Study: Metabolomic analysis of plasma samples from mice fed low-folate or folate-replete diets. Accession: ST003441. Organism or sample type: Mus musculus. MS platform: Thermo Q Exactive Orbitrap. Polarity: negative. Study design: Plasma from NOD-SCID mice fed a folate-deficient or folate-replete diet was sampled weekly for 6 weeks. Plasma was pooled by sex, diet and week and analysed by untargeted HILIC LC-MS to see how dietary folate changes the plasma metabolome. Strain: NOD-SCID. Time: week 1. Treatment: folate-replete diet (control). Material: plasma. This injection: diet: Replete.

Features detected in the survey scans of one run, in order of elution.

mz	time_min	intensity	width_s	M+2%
867.564	8.88	8.0e4	62	-
140.036	8.88	6.4e4	20	-
201.802	8.88	5.2e4	17	-
137.036	8.90	1.9e5	14	-
110.072	8.90	1.3e5	13	-
350.032	8.90	1.1e5	8	-
143.072	8.90	1.1e5	83	-
173.082	8.90	9.1e4	20	-
94.982	8.90	6.1e4	18	-
269.213	8.90	4.8e4	9	-
85.009	8.90	4.2e4	15	-
298.115	8.92	3.1e5	28	-
212.021	8.92	1.6e5	17	-
257.099	8.92	1.4e5	9	-
342.112	8.92	8.3e4	12	-
191.068	8.92	7.1e4	15	-
352.029	8.92	6.9e4	12	-
135.045	8.92	6.9e4	34	-
221.033	8.92	6.4e4	20	-
128.997	8.92	6.2e4	81	-
120.070	8.92	5.0e4	18	-
176.010	8.92	5.0e4	6	-
113.061	8.92	4.7e4	25	-
322.083	8.94	2.5e5	13	-
199.805	8.94	2.5e5	22	-
155.060	8.94	2.4e5	14	-
166.039	8.94	8.9e4	8	-
375.154	8.94	7.7e4	5	-
680.248	8.94	7.7e4	10	-
112.041	8.94	6.7e4	60	-
198.955	8.94	5.2e4	12	-
239.060	8.94	4.6e4	7	-
205.072	8.94	4.5e4	15	-
424.068	8.94	4.2e4	6	-
197.808	8.96	4.9e5	23	-
226.049	8.96	3.5e5	10	-
162.077	8.96	1.7e5	10	-
152.996	8.96	1.6e5	9	-
78.959	8.96	1.4e5	9	-
103.999	8.96	9.9e4	54	-
